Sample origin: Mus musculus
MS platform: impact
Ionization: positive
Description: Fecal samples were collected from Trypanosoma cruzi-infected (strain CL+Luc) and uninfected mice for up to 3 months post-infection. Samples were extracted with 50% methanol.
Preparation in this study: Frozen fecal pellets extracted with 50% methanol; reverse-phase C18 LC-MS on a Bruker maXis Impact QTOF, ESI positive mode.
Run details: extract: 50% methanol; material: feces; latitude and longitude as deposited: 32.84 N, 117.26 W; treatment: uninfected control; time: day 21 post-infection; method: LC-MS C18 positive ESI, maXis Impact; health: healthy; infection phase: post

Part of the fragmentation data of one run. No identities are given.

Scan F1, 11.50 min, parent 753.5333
[
m/z:706.486, abundance:100
m/z:706.152, abundance:86
m/z:706.819, abundance:63
m/z:117.096, abundance:54
m/z:467.308, abundance:51
m/z:453.296, abundance:50
m/z:737.503, abundance:47
m/z:438.291, abundance:46
m/z:482.314, abundance:46
m/z:447.296, abundance:46
m/z:175.137, abundance:45
m/z:424.272, abundance:43
m/z:511.336, abundance:41
m/z:709.471, abundance:40
m/z:99.086, abundance:39
m/z:621.419, abundance:37
m/z:477.304, abundance:35
m/z:496.332, abundance:34
m/z:679.463, abundance:34
m/z:651.431, abundance:33
m/z:157.125, abundance:33
m/z:505.337, abundance:33
]

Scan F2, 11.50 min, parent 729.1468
[
m/z:706.486, abundance:100
m/z:706.151, abundance:89
m/z:706.819, abundance:65
m/z:707.154, abundance:31
m/z:707.487, abundance:14
m/z:725.832, abundance:11
m/z:725.496, abundance:10
m/z:726.169, abundance:8
m/z:726.501, abundance:5
m/z:727.475, abundance:4
m/z:707.821, abundance:3
m/z:726.830, abundance:3
m/z:711.469, abundance:3
m/z:711.231, abundance:2
m/z:710.968, abundance:2
m/z:708.160, abundance:2
m/z:706.350, abundance:2
m/z:226.955, abundance:2
m/z:705.799, abundance:2
m/z:87.050, abundance:1
m/z:157.126, abundance:1
m/z:706.256, abundance:1
]

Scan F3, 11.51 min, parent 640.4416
[
m/z:409.273, abundance:100
m/z:438.286, abundance:96
m/z:496.835, abundance:75
m/z:621.413, abundance:73
m/z:117.095, abundance:73
m/z:525.356, abundance:72
m/z:467.807, abundance:67
m/z:313.199, abundance:62
m/z:554.369, abundance:60
m/z:460.304, abundance:59
m/z:534.344, abundance:58
m/z:389.252, abundance:58
m/z:593.384, abundance:58
m/z:402.262, abundance:57
m/z:467.314, abundance:57
m/z:541.343, abundance:56
m/z:505.337, abundance:55
m/z:563.370, abundance:54
m/z:380.251, abundance:53
m/z:425.267, abundance:51
m/z:592.388, abundance:49
m/z:533.340, abundance:49
]

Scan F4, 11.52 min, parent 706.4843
[
m/z:706.484, abundance:100
m/z:467.309, abundance:7
m/z:438.289, abundance:7
m/z:447.292, abundance:6
m/z:679.458, abundance:6
m/z:409.268, abundance:6
m/z:621.416, abundance:6
m/z:496.331, abundance:5
m/z:389.252, abundance:5
m/z:563.375, abundance:5
m/z:505.334, abundance:5
m/z:380.247, abundance:4
m/z:525.350, abundance:4
m/z:117.095, abundance:4
m/z:467.811, abundance:3
m/z:554.372, abundance:3
m/z:496.832, abundance:3
m/z:438.790, abundance:3
m/z:525.853, abundance:3
m/z:175.136, abundance:3
m/z:680.462, abundance:2
m/z:409.769, abundance:2
]

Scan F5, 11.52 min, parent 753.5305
[
m/z:706.484, abundance:100
m/z:706.150, abundance:94
m/z:706.814, abundance:84
m/z:438.291, abundance:75
m/z:447.292, abundance:74
m/z:175.136, abundance:73
m/z:511.338, abundance:72
m/z:482.314, abundance:71
m/z:409.268, abundance:68
m/z:737.499, abundance:68
m/z:453.294, abundance:67
m/z:117.095, abundance:67
m/z:424.273, abundance:65
m/z:505.333, abundance:65
m/z:679.457, abundance:63
m/z:621.414, abundance:61
m/z:651.429, abundance:60
m/z:419.261, abundance:59
m/z:540.357, abundance:58
m/z:395.253, abundance:55
m/z:467.311, abundance:55
m/z:496.328, abundance:55
]

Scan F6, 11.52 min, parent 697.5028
[
m/z:467.309, abundance:100
m/z:409.269, abundance:96
m/z:447.293, abundance:94
m/z:117.096, abundance:93
m/z:438.289, abundance:85
m/z:505.332, abundance:83
m/z:175.136, abundance:78
m/z:389.251, abundance:77
m/z:496.331, abundance:73
m/z:679.458, abundance:68
m/z:621.414, abundance:66
m/z:563.373, abundance:58
m/z:380.247, abundance:49
m/z:525.352, abundance:47
m/z:467.812, abundance:42
m/z:157.126, abundance:40
m/z:233.177, abundance:40
m/z:351.228, abundance:39
m/z:409.768, abundance:38
m/z:554.370, abundance:38
m/z:313.201, abundance:37
m/z:525.854, abundance:35
]

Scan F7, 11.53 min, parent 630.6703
[
m/z:630.673, abundance:100
m/z:226.954, abundance:7
m/z:496.326, abundance:5
m/z:438.284, abundance:4
m/z:431.282, abundance:4
m/z:467.307, abundance:4
m/z:117.094, abundance:4
m/z:373.235, abundance:4
m/z:460.298, abundance:4
m/z:606.393, abundance:3
m/z:475.308, abundance:3
m/z:518.336, abundance:3
m/z:525.355, abundance:3
m/z:490.311, abundance:3
m/z:158.967, abundance:3
m/z:380.245, abundance:3
m/z:547.362, abundance:3
m/z:489.325, abundance:3
m/z:402.255, abundance:3
m/z:511.331, abundance:3
m/z:628.758, abundance:2
m/z:410.258, abundance:2
]

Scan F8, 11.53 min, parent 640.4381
[
m/z:467.309, abundance:100
m/z:554.369, abundance:97
m/z:409.267, abundance:90
m/z:496.330, abundance:80
m/z:402.264, abundance:70
m/z:389.243, abundance:66
m/z:438.289, abundance:65
m/z:431.276, abundance:57
m/z:117.095, abundance:56
m/z:525.349, abundance:56
m/z:525.856, abundance:55
m/z:554.877, abundance:47
m/z:396.245, abundance:46
m/z:621.421, abundance:45
m/z:511.333, abundance:45
m/z:226.952, abundance:44
m/z:638.432, abundance:42
m/z:570.859, abundance:41
m/z:583.392, abundance:41
m/z:489.824, abundance:40
m/z:505.318, abundance:40
m/z:518.344, abundance:40
]

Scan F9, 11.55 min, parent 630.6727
[
m/z:630.674, abundance:100
m/z:226.957, abundance:5
m/z:447.295, abundance:5
m/z:518.346, abundance:5
m/z:496.332, abundance:4
m/z:158.968, abundance:4
m/z:525.352, abundance:4
m/z:554.375, abundance:4
m/z:467.309, abundance:4
m/z:505.333, abundance:4
m/z:460.300, abundance:4
m/z:621.416, abundance:3
m/z:90.983, abundance:3
m/z:380.246, abundance:3
m/z:305.160, abundance:3
m/z:117.095, abundance:3
m/z:461.293, abundance:3
m/z:490.319, abundance:3
m/z:453.297, abundance:3
m/z:432.271, abundance:3
m/z:595.374, abundance:3
m/z:489.319, abundance:3
]

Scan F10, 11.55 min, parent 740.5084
[
m/z:740.509, abundance:100
m/z:721.161, abundance:9
m/z:720.825, abundance:9
m/z:117.095, abundance:6
m/z:175.137, abundance:6
m/z:431.281, abundance:6
m/z:737.505, abundance:6
m/z:489.323, abundance:5
m/z:460.300, abundance:5
m/z:467.311, abundance:5
m/z:496.332, abundance:5
m/z:447.293, abundance:4
m/z:402.261, abundance:4
m/z:433.280, abundance:4
m/z:409.270, abundance:4
m/z:389.253, abundance:4
m/z:721.491, abundance:4
m/z:525.352, abundance:4
m/z:518.344, abundance:4
m/z:621.420, abundance:3
m/z:679.459, abundance:3
m/z:431.785, abundance:3
]

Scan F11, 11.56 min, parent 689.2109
[
m/z:689.208, abundance:100
m/z:687.141, abundance:37
m/z:686.800, abundance:37
m/z:687.472, abundance:26
m/z:117.096, abundance:14
m/z:175.137, abundance:8
m/z:519.333, abundance:7
m/z:686.459, abundance:7
m/z:157.128, abundance:7
m/z:99.085, abundance:7
m/z:388.248, abundance:7
m/z:526.342, abundance:7
m/z:461.292, abundance:6
m/z:233.176, abundance:6
m/z:432.271, abundance:6
m/z:108.091, abundance:6
m/z:606.393, abundance:6
m/z:670.209, abundance:5
m/z:453.293, abundance:5
m/z:447.285, abundance:5
m/z:505.326, abundance:5
m/z:490.320, abundance:5
]

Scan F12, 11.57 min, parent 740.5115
[
m/z:740.511, abundance:100
m/z:737.502, abundance:6
m/z:117.096, abundance:6
m/z:467.313, abundance:5
m/z:496.333, abundance:5
m/z:438.293, abundance:5
m/z:460.304, abundance:5
m/z:518.346, abundance:5
m/z:447.297, abundance:5
m/z:621.419, abundance:5
m/z:505.337, abundance:4
m/z:723.487, abundance:4
m/z:489.322, abundance:4
m/z:679.463, abundance:4
m/z:402.263, abundance:4
m/z:380.249, abundance:4
m/z:431.281, abundance:4
m/z:433.279, abundance:4
m/z:720.831, abundance:4
m/z:409.273, abundance:4
m/z:665.446, abundance:4
m/z:563.376, abundance:3
]

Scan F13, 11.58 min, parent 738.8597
[
m/z:467.313, abundance:100
m/z:175.138, abundance:89
m/z:409.271, abundance:86
m/z:447.295, abundance:86
m/z:117.096, abundance:85
m/z:679.460, abundance:84
m/z:621.419, abundance:84
m/z:723.485, abundance:82
m/z:460.303, abundance:81
m/z:489.324, abundance:81
m/z:438.294, abundance:80
m/z:736.493, abundance:78
m/z:402.262, abundance:73
m/z:505.336, abundance:70
m/z:736.742, abundance:69
m/z:547.362, abundance:69
m/z:563.378, abundance:67
m/z:549.366, abundance:66
m/z:736.176, abundance:65
m/z:431.285, abundance:65
m/z:157.126, abundance:64
m/z:735.838, abundance:61
]

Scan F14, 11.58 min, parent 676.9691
[
m/z:674.703, abundance:100
m/z:674.953, abundance:80
m/z:675.443, abundance:56
m/z:674.447, abundance:56
m/z:175.138, abundance:55
m/z:403.251, abundance:51
m/z:555.367, abundance:50
m/z:410.261, abundance:50
m/z:117.096, abundance:50
m/z:468.308, abundance:49
m/z:613.411, abundance:45
m/z:583.395, abundance:45
m/z:562.373, abundance:43
m/z:99.087, abundance:43
m/z:525.353, abundance:41
m/z:675.203, abundance:41
m/z:133.091, abundance:40
m/z:489.327, abundance:40
m/z:497.323, abundance:40
m/z:496.328, abundance:39
m/z:475.309, abundance:38
m/z:482.319, abundance:38
]

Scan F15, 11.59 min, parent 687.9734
[
m/z:117.096, abundance:100
m/z:667.448, abundance:99
m/z:670.466, abundance:82
m/z:505.332, abundance:76
m/z:115.079, abundance:75
m/z:686.456, abundance:65
m/z:133.091, abundance:63
m/z:563.379, abundance:57
m/z:446.285, abundance:52
m/z:679.458, abundance:52
m/z:87.049, abundance:51
m/z:380.249, abundance:48
m/z:177.118, abundance:46
m/z:380.752, abundance:46
m/z:175.136, abundance:46
m/z:157.127, abundance:45
m/z:438.291, abundance:45
m/z:467.813, abundance:44
m/z:669.961, abundance:44
m/z:670.214, abundance:44
m/z:554.375, abundance:42
m/z:461.292, abundance:42
]

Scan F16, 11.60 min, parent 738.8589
[
m/z:117.096, abundance:100
m/z:496.333, abundance:93
m/z:679.460, abundance:86
m/z:431.282, abundance:81
m/z:175.138, abundance:80
m/z:409.270, abundance:78
m/z:489.324, abundance:71
m/z:467.313, abundance:70
m/z:447.297, abundance:70
m/z:563.378, abundance:68
m/z:433.279, abundance:68
m/z:665.443, abundance:67
m/z:460.305, abundance:60
m/z:723.490, abundance:59
m/z:518.347, abundance:58
m/z:736.494, abundance:57
m/z:505.335, abundance:57
m/z:621.423, abundance:55
m/z:491.321, abundance:54
m/z:736.996, abundance:54
m/z:402.263, abundance:53
m/z:389.254, abundance:52
]

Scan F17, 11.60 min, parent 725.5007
[
m/z:725.500, abundance:100
m/z:706.154, abundance:44
m/z:706.488, abundance:38
m/z:706.822, abundance:25
m/z:467.312, abundance:11
m/z:707.157, abundance:10
m/z:721.832, abundance:10
m/z:409.271, abundance:9
m/z:438.292, abundance:9
m/z:447.295, abundance:9
m/z:505.336, abundance:8
m/z:679.464, abundance:8
m/z:496.333, abundance:8
m/z:389.252, abundance:7
m/z:117.096, abundance:7
m/z:563.379, abundance:7
m/z:380.248, abundance:7
m/z:525.354, abundance:6
m/z:621.422, abundance:6
m/z:722.486, abundance:6
m/z:438.794, abundance:6
m/z:175.137, abundance:5
]

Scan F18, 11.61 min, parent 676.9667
[
m/z:117.096, abundance:100
m/z:468.300, abundance:70
m/z:676.973, abundance:66
m/z:674.453, abundance:64
m/z:446.291, abundance:61
m/z:463.290, abundance:56
m/z:99.087, abundance:56
m/z:389.246, abundance:55
m/z:526.345, abundance:55
m/z:496.329, abundance:55
m/z:674.966, abundance:54
m/z:447.292, abundance:53
m/z:562.376, abundance:52
m/z:475.305, abundance:52
m/z:555.368, abundance:52
m/z:133.090, abundance:51
m/z:675.461, abundance:49
m/z:505.331, abundance:49
m/z:642.437, abundance:49
m/z:497.336, abundance:49
m/z:438.297, abundance:47
m/z:541.354, abundance:47
]

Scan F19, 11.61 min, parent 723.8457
[
m/z:721.162, abundance:100
m/z:720.829, abundance:85
m/z:721.498, abundance:71
m/z:706.153, abundance:52
m/z:706.488, abundance:50
m/z:721.831, abundance:45
m/z:447.294, abundance:21
m/z:438.293, abundance:20
m/z:505.337, abundance:17
m/z:467.312, abundance:17
m/z:706.819, abundance:16
m/z:722.168, abundance:15
m/z:621.423, abundance:15
m/z:409.269, abundance:15
m/z:679.463, abundance:15
m/z:117.096, abundance:14
m/z:496.329, abundance:13
m/z:438.793, abundance:13
m/z:563.377, abundance:12
m/z:175.137, abundance:11
m/z:389.253, abundance:11
m/z:380.249, abundance:11
]

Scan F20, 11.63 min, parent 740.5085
[
m/z:740.511, abundance:100
m/z:438.291, abundance:5
m/z:489.323, abundance:5
m/z:117.096, abundance:5
m/z:447.295, abundance:5
m/z:460.302, abundance:5
m/z:409.269, abundance:5
m/z:431.282, abundance:5
m/z:737.502, abundance:4
m/z:467.313, abundance:4
m/z:679.460, abundance:4
m/z:518.346, abundance:4
m/z:723.486, abundance:4
m/z:496.332, abundance:4
m/z:380.247, abundance:4
m/z:525.352, abundance:4
m/z:402.263, abundance:4
m/z:621.418, abundance:3
m/z:563.377, abundance:3
m/z:433.279, abundance:3
m/z:505.336, abundance:3
m/z:665.449, abundance:3
]

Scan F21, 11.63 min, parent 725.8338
[
m/z:725.834, abundance:100
m/z:706.486, abundance:15
m/z:706.154, abundance:14
m/z:438.291, abundance:8
m/z:467.312, abundance:7
m/z:409.269, abundance:7
m/z:447.294, abundance:7
m/z:706.821, abundance:7
m/z:496.333, abundance:7
m/z:505.335, abundance:7
m/z:621.418, abundance:6
m/z:380.249, abundance:6
m/z:679.460, abundance:6
m/z:389.254, abundance:5
m/z:467.814, abundance:5
m/z:117.096, abundance:5
m/z:525.354, abundance:5
m/z:496.835, abundance:5
m/z:707.150, abundance:4
m/z:186.128, abundance:4
m/z:554.373, abundance:4
m/z:563.381, abundance:4
]

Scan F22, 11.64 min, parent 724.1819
[
m/z:721.162, abundance:100
m/z:721.496, abundance:72
m/z:720.827, abundance:63
m/z:706.486, abundance:62
m/z:706.155, abundance:60
m/z:447.294, abundance:52
m/z:438.291, abundance:50
m/z:409.270, abundance:46
m/z:679.458, abundance:46
m/z:505.336, abundance:44
m/z:467.309, abundance:43
m/z:496.332, abundance:39
m/z:563.377, abundance:39
m/z:621.420, abundance:37
m/z:525.352, abundance:36
m/z:389.253, abundance:36
m/z:721.832, abundance:31
m/z:467.814, abundance:29
m/z:706.819, abundance:28
m/z:117.096, abundance:27
m/z:380.249, abundance:25
m/z:186.129, abundance:24
]

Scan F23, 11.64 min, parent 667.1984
[
m/z:667.200, abundance:100
m/z:117.097, abundance:7
m/z:226.955, abundance:6
m/z:417.267, abundance:5
m/z:663.700, abundance:5
m/z:446.287, abundance:5
m/z:569.375, abundance:5
m/z:591.391, abundance:5
m/z:99.086, abundance:4
m/z:663.951, abundance:4
m/z:453.296, abundance:4
m/z:562.368, abundance:4
m/z:475.308, abundance:4
m/z:519.330, abundance:4
m/z:497.322, abundance:4
m/z:461.301, abundance:4
m/z:664.437, abundance:4
m/z:548.357, abundance:4
m/z:447.291, abundance:4
m/z:577.373, abundance:4
m/z:431.287, abundance:4
m/z:496.332, abundance:4
]

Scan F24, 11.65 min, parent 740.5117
[
m/z:740.511, abundance:100
m/z:431.283, abundance:5
m/z:489.327, abundance:5
m/z:460.304, abundance:5
m/z:438.292, abundance:4
m/z:737.503, abundance:4
m/z:467.314, abundance:4
m/z:409.271, abundance:4
m/z:518.344, abundance:4
m/z:723.489, abundance:4
m/z:402.262, abundance:4
m/z:679.462, abundance:3
m/z:447.296, abundance:3
m/z:525.354, abundance:3
m/z:117.096, abundance:3
m/z:496.332, abundance:3
m/z:505.336, abundance:3
m/z:547.365, abundance:3
m/z:621.419, abundance:3
m/z:433.281, abundance:3
m/z:175.137, abundance:3
m/z:373.242, abundance:3
]

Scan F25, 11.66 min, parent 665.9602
[
m/z:665.956, abundance:100
m/z:117.096, abundance:78
m/z:663.700, abundance:74
m/z:591.389, abundance:72
m/z:226.958, abundance:70
m/z:446.291, abundance:69
m/z:504.330, abundance:64
m/z:438.296, abundance:61
m/z:663.448, abundance:60
m/z:475.307, abundance:58
m/z:115.082, abundance:55
m/z:663.942, abundance:55
m/z:467.308, abundance:54
m/z:562.369, abundance:54
m/z:620.414, abundance:54
m/z:664.442, abundance:54
m/z:496.330, abundance:54
m/z:511.341, abundance:53
m/z:417.267, abundance:52
m/z:158.969, abundance:51
m/z:157.126, abundance:49
m/z:99.085, abundance:47
]

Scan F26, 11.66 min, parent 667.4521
[
m/z:667.451, abundance:100
m/z:533.343, abundance:8
m/z:490.319, abundance:8
m/z:540.361, abundance:8
m/z:99.085, abundance:7
m/z:482.313, abundance:7
m/z:226.957, abundance:7
m/z:562.375, abundance:6
m/z:409.269, abundance:6
m/z:511.338, abundance:6
m/z:438.292, abundance:6
m/z:446.289, abundance:6
m/z:620.416, abundance:6
m/z:424.279, abundance:6
m/z:475.316, abundance:6
m/z:389.250, abundance:6
m/z:525.355, abundance:6
m/z:496.334, abundance:6
m/z:554.372, abundance:6
m/z:577.890, abundance:5
m/z:468.299, abundance:5
m/z:591.388, abundance:5
]

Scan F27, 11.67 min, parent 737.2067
[
m/z:460.305, abundance:100
m/z:431.283, abundance:88
m/z:438.293, abundance:88
m/z:489.326, abundance:81
m/z:447.296, abundance:78
m/z:409.270, abundance:77
m/z:467.312, abundance:73
m/z:723.488, abundance:67
m/z:496.334, abundance:67
m/z:518.343, abundance:66
m/z:117.096, abundance:65
m/z:433.279, abundance:63
m/z:679.464, abundance:61
m/z:380.250, abundance:61
m/z:402.264, abundance:60
m/z:389.255, abundance:60
m/z:175.138, abundance:55
m/z:505.337, abundance:55
m/z:665.446, abundance:52
m/z:491.318, abundance:51
m/z:547.368, abundance:50
m/z:621.420, abundance:49
]

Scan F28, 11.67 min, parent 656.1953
[
m/z:656.192, abundance:100
m/z:468.302, abundance:7
m/z:511.336, abundance:7
m/z:410.260, abundance:7
m/z:653.192, abundance:6
m/z:381.244, abundance:6
m/z:652.950, abundance:6
m/z:654.430, abundance:6
m/z:652.688, abundance:5
m/z:562.367, abundance:5
m/z:388.248, abundance:5
m/z:591.396, abundance:5
m/z:540.363, abundance:5
m/z:417.265, abundance:5
m/z:475.310, abundance:5
m/z:504.329, abundance:4
m/z:446.290, abundance:4
m/z:453.295, abundance:4
m/z:533.352, abundance:4
m/z:620.411, abundance:4
m/z:89.064, abundance:4
m/z:361.221, abundance:4
]

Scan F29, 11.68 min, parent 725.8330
[
m/z:725.833, abundance:100
m/z:467.310, abundance:8
m/z:438.290, abundance:8
m/z:496.332, abundance:7
m/z:409.269, abundance:7
m/z:447.293, abundance:7
m/z:525.352, abundance:6
m/z:679.458, abundance:6
m/z:621.417, abundance:5
m/z:389.253, abundance:5
m/z:117.095, abundance:5
m/z:505.334, abundance:5
m/z:380.248, abundance:5
m/z:563.378, abundance:5
m/z:467.813, abundance:4
m/z:438.791, abundance:4
m/z:554.372, abundance:4
m/z:175.137, abundance:4
m/z:409.771, abundance:3
m/z:496.832, abundance:3
m/z:583.394, abundance:3
m/z:186.129, abundance:3
]

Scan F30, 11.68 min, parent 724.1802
[
m/z:438.288, abundance:100
m/z:447.294, abundance:94
m/z:409.269, abundance:83
m/z:467.311, abundance:81
m/z:679.460, abundance:77
m/z:496.331, abundance:75
m/z:525.353, abundance:72
m/z:505.335, abundance:67
m/z:621.417, abundance:67
m/z:389.252, abundance:66
m/z:563.377, abundance:62
m/z:117.096, abundance:58
m/z:554.374, abundance:53
m/z:380.249, abundance:48
m/z:175.136, abundance:48
m/z:467.813, abundance:47
m/z:438.791, abundance:41
m/z:721.159, abundance:38
m/z:525.855, abundance:36
m/z:313.200, abundance:36
m/z:496.833, abundance:36
m/z:186.128, abundance:36
]
